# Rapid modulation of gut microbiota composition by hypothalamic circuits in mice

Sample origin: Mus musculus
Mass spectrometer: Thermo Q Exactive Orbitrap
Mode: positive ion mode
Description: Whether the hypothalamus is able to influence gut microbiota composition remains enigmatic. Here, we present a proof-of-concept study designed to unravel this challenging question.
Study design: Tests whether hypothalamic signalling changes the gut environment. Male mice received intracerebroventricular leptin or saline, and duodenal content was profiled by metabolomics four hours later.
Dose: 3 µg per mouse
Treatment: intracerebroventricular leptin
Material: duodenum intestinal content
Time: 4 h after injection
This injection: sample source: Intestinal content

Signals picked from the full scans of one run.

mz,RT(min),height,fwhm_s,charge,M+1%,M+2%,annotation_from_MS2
226.951,11.63,7.2e7,16,1,3,1,
294.939,11.63,2.7e7,16,1,4,1,
362.926,11.63,1.7e7,13,1,5,2,
430.914,11.63,1.1e7,13,1,6,2,
498.901,11.63,6.8e6,13,1,8,3,
566.888,11.63,4.5e6,13,1,7,3,
308.091,11.63,4.0e6,13,1,11,-,
136.048,11.63,3.8e6,22,-,-,-,
330.073,11.63,3.6e6,13,1,11,-,
352.054,11.63,3.0e6,13,-,-,-,
374.036,11.63,2.8e6,13,-,-,-,
634.876,11.63,2.7e6,13,1,12,-,
172.980,11.63,2.5e6,16,1,3,-,
702.863,11.63,1.8e6,13,1,11,-,
64.016,11.68,1.5e8,13,1,3,-,
132.003,11.68,2.6e7,19,1,4,-,
199.991,11.68,1.6e6,13,-,-,-,
64.016,11.74,1.2e8,16,1,4,-,
90.977,11.74,6.6e7,19,1,1,1,
231.170,11.79,2.6e6,13,-,-,-,
138.091,11.79,2.1e6,51,1,7,-,C8H12NO+
76.039,11.79,1.9e6,13,-,-,-,
147.076,11.84,1.4e7,13,1,5,1,C5H11N2O3+
120.003,11.84,7.2e6,10,-,-,-,
191.040,11.84,6.0e6,13,-,-,-,
259.027,11.84,2.1e6,13,-,-,-,
83.060,11.90,6.0e7,16,1,0,-,
64.016,11.90,4.1e7,13,-,-,-,
81.045,11.90,1.8e7,10,-,-,-,
115.070,11.90,3.7e6,116,-,-,-,
114.066,11.95,8.2e7,119,1,0,9,C4H8N3O+
76.039,11.95,3.6e7,16,1,2,-,
136.048,11.95,3.1e6,23,-,-,-,
76.039,12.00,3.4e7,26,1,2,-,
81.045,12.00,1.9e7,35,-,-,-,
74.060,12.00,4.1e6,13,1,3,3,
83.060,12.06,6.2e7,29,1,0,-,
133.061,12.06,1.4e7,13,1,4,-,
106.050,12.06,1.1e7,13,-,-,-,
83.060,12.11,5.6e7,10,1,0,-,
90.055,12.11,1.4e7,13,-,-,-,
134.045,12.11,5.1e6,16,1,4,-,
100.076,12.11,2.1e6,32,-,-,-,
95.060,12.17,7.4e6,65,-,-,-,C5H7N2+
95.060,12.27,6.7e6,23,-,-,-,C5H7N2+
361.183,12.27,3.7e6,10,-,-,-,C13H25N6O6+
81.045,12.33,1.9e7,36,-,-,-,
176.103,12.60,1.8e7,13,1,6,-,Citrulline; C6H13N3O3 [M+H]+
198.085,12.60,4.3e6,13,-,-,-,
159.076,12.60,3.4e6,13,1,6,-,
83.060,12.76,6.6e7,32,-,-,-,
216.063,12.76,4.6e7,13,1,6,1,
64.016,12.76,3.5e6,35,-,-,-,
238.045,12.76,2.3e6,13,1,5,-,
431.119,12.76,2.2e6,13,-,-,-,
453.282,12.76,1.8e6,13,1,22,-,C21H37N6O5+
116.071,12.81,1.7e6,13,-,-,-,
81.045,12.97,1.9e7,19,-,-,-,
303.145,12.97,5.1e6,13,1,15,-,
132.102,13.03,8.6e6,45,-,-,-,
90.091,13.03,1.7e6,168,-,-,-,
169.097,13.13,3.8e6,26,1,8,-,
64.016,13.19,2.9e6,26,-,-,-,
90.055,13.24,6.3e6,23,-,-,-,
100.076,13.24,1.7e6,29,-,-,-,C5H10NO+
269.161,13.30,8.8e6,13,1,12,-,
74.096,13.30,2.1e6,94,-,-,-,
258.110,13.46,7.4e8,16,1,9,1,Glycero-3-phosphocholine; C8H21NO6P [M]+
515.213,13.46,5.0e7,16,1,17,3,C16H41N2O12P2+
772.316,13.46,3.8e6,10,-,-,-,
184.073,13.46,2.1e6,16,1,5,-,C5H15NO4P+
124.999,13.46,2.1e6,16,-,-,-,
259.108,13.46,2.0e6,16,-,-,-,
64.526,13.46,1.7e6,16,-,-,-,
83.060,13.51,8.5e7,35,1,5,-,
280.092,13.51,1.4e7,19,1,8,1,
537.195,13.51,5.3e6,16,1,17,-,C16H40N2NaO12P2+
296.065,13.51,2.0e6,16,-,-,-,C8H20NO6P [M+K]+
258.092,13.51,1.8e6,16,-,-,-,
95.060,13.62,6.4e6,22,-,-,-,C5H7N2+
81.045,13.67,1.7e7,29,-,-,-,
132.077,13.67,2.1e6,39,1,4,-,
83.060,13.73,8.6e7,26,-,-,-,
74.096,13.89,1.9e6,42,-,-,-,
64.016,13.99,2.5e6,10,-,-,-,
105.042,13.99,2.3e6,64,-,-,-,C4H6N2Na+
83.060,14.10,4.6e7,10,-,-,-,
95.060,14.10,6.2e6,39,-,-,-,C5H7N2+
64.016,14.10,2.4e6,13,-,-,-,
100.076,14.10,1.8e6,39,-,-,-,C5H10NO+
64.016,14.21,2.4e6,29,-,-,-,
287.117,14.48,1.6e6,13,-,-,-,C11H19N4O3S+
81.045,14.59,1.7e7,19,1,0,-,C4H5N2+
184.073,14.64,2.4e8,16,1,5,1,C5H15NO4P+
83.060,14.64,7.3e7,39,1,5,-,
367.139,14.64,3.6e7,16,1,10,2,
206.055,14.64,4.9e6,26,1,5,-,
550.205,14.64,3.1e6,13,1,16,-,
184.067,14.69,1.6e6,16,-,-,-,
83.060,14.74,7.4e7,29,1,0,-,
95.060,14.74,6.5e6,32,-,-,-,C5H7N2+
81.045,14.80,1.8e7,26,1,0,-,C4H5N2+
100.076,14.80,2.0e6,26,-,-,-,C5H10NO+
64.016,14.85,2.3e6,29,-,-,-,
105.042,14.85,1.8e6,22,-,-,-,
255.145,14.91,3.1e6,13,1,11,-,
203.150,14.96,7.4e6,13,1,7,-,C8H18N4O2 [M+H]+
100.076,15.17,2.0e6,51,-,-,-,C5H10NO+
81.045,15.33,1.6e7,29,-,-,-,
95.060,15.33,6.0e6,42,-,-,-,C5H7N2+
118.086,15.33,3.8e6,299,-,-,-,C5H12NO2+
83.060,15.39,4.6e7,26,-,-,-,
64.016,15.49,2.3e6,32,-,-,-,
292.202,15.55,6.3e6,13,1,17,1,C16H26N3O2+
260.197,15.55,1.5e6,16,1,13,-,H-Lys-Leu-OH; C12H25N3O3 [M+H]+
83.060,15.65,5.1e7,32,-,-,-,
170.092,15.97,2.2e6,19,1,8,-,
100.076,16.03,1.8e6,13,-,-,-,C5H10NO+
95.060,16.08,5.5e6,13,-,-,-,C5H7N2+
83.060,16.19,5.5e7,32,1,5,-,
156.077,16.19,4.7e7,13,1,6,-,
165.088,16.19,1.5e7,16,-,-,-,
64.016,16.19,2.6e6,51,-,-,-,
178.059,16.19,1.7e6,16,-,-,-,
110.071,16.19,1.7e6,13,1,5,-,C5H8N3+
81.045,16.29,1.5e7,51,1,5,-,
132.102,16.29,7.1e6,99,-,-,-,C6H14NO2+
95.060,16.29,5.6e6,45,-,-,-,C5H7N2+
90.055,16.40,6.2e6,45,-,-,-,
175.119,16.51,4.2e7,16,1,6,-,Arginine; C6H14N4O2 [M+H]+
185.127,16.51,3.0e6,16,-,-,-,
83.060,16.61,5.4e7,32,-,-,-,
74.096,16.67,2.6e6,161,-,-,-,
64.016,16.67,2.5e6,35,-,-,-,
100.076,16.67,2.0e6,35,-,-,-,C5H10NO+
170.092,16.67,1.8e6,13,1,8,-,C7H12N3O2+
81.045,16.72,1.5e7,52,-,-,-,C4H5N2+
227.114,16.78,2.5e6,13,1,9,-,C9H15N4O3+
84.064,16.78,2.3e6,42,-,-,-,
147.113,16.94,2.0e7,13,1,7,-,
130.086,16.94,3.4e6,16,1,6,-,C6H12NO2+
155.127,16.94,2.0e6,16,-,-,-,
179.128,16.99,2.8e6,16,2,12,-,
90.055,17.21,4.0e6,23,-,-,-,
100.076,17.26,2.0e6,42,-,-,-,C5H10NO+
74.096,17.32,2.8e6,48,-,-,-,
133.097,17.32,2.4e6,16,1,4,-,
83.060,17.37,4.6e7,35,-,-,-,
189.160,17.37,3.4e6,13,1,9,-,Nepsilon;nepsilon;nepsilon-trimethyllysine; C9H20N2O2 [M+H]+
64.016,17.37,2.5e6,39,-,-,-,
105.042,17.37,2.3e6,138,-,-,-,C4H6N2Na+
83.060,17.58,4.2e7,16,-,-,-,
81.045,17.58,1.4e7,29,-,-,-,C4H5N2+
83.060,17.69,4.0e7,13,1,6,-,
74.096,17.69,2.5e6,13,-,-,-,
100.076,17.74,2.1e6,45,-,-,-,C5H10NO+
90.055,18.01,7.1e6,19,-,-,-,
81.045,18.17,8.9e6,13,-,-,-,
90.055,18.23,1.3e7,29,1,0,-,
132.102,18.23,1.0e7,71,-,-,-,C6H14NO2+
189.135,18.23,3.3e6,16,1,7,-,
64.016,18.23,2.5e6,68,-,-,-,
76.039,18.23,1.6e6,26,-,-,-,
83.060,18.28,4.2e7,23,-,-,-,
81.045,18.28,1.3e7,35,-,-,-,C4H5N2+
74.096,18.28,2.9e6,52,-,-,-,
81.045,18.39,1.1e7,16,-,-,-,C4H5N2+
90.055,18.71,9.6e6,39,-,-,-,
95.060,18.82,4.3e6,29,-,-,-,C5H7N2+
90.091,18.82,1.8e6,293,-,-,-,
166.086,18.82,1.8e6,251,-,-,-,Phenylalanine; C9H11NO2 [M+H]+
74.096,18.87,3.5e6,52,-,-,-,
83.060,19.19,3.9e7,26,-,-,-,
126.103,19.19,2.5e6,16,1,6,-,C6H12N3+
81.045,19.36,1.2e7,55,-,-,-,C4H5N2+
95.060,19.36,4.3e6,16,-,-,-,C5H7N2+
83.060,19.41,4.3e7,16,1,5,-,
64.016,19.41,2.5e6,26,-,-,-,
100.076,19.41,2.2e6,77,-,-,-,C5H10NO+
188.176,19.46,4.3e6,16,1,9,-,
64.016,19.57,2.4e6,42,-,-,-,
105.042,19.57,2.3e6,180,-,-,-,C4H6N2Na+
90.055,19.84,5.5e6,55,-,-,-,
95.060,20.00,4.5e6,45,-,-,-,C5H7N2+
100.076,20.00,2.3e6,32,-,-,-,
112.087,20.05,9.3e6,19,1,6,-,
81.045,20.37,1.3e7,129,-,-,-,C4H5N2+
74.096,20.37,3.8e6,77,1,5,-,
84.064,20.37,2.0e6,26,-,-,-,
90.091,20.43,1.9e6,64,-,-,-,
74.096,20.48,3.7e6,23,1,5,-,
132.102,20.48,3.7e6,29,-,-,-,C6H14NO2+
167.013,20.53,3.1e6,42,1,6,-,
64.016,20.53,2.5e6,51,-,-,-,
84.064,20.64,2.1e6,51,-,-,-,
83.060,21.23,3.3e7,13,-,-,-,
64.016,21.28,2.2e6,19,-,-,-,
132.102,21.34,3.3e6,19,-,-,-,
90.055,21.34,3.0e6,65,-,-,-,
83.060,21.77,4.2e7,52,1,5,-,
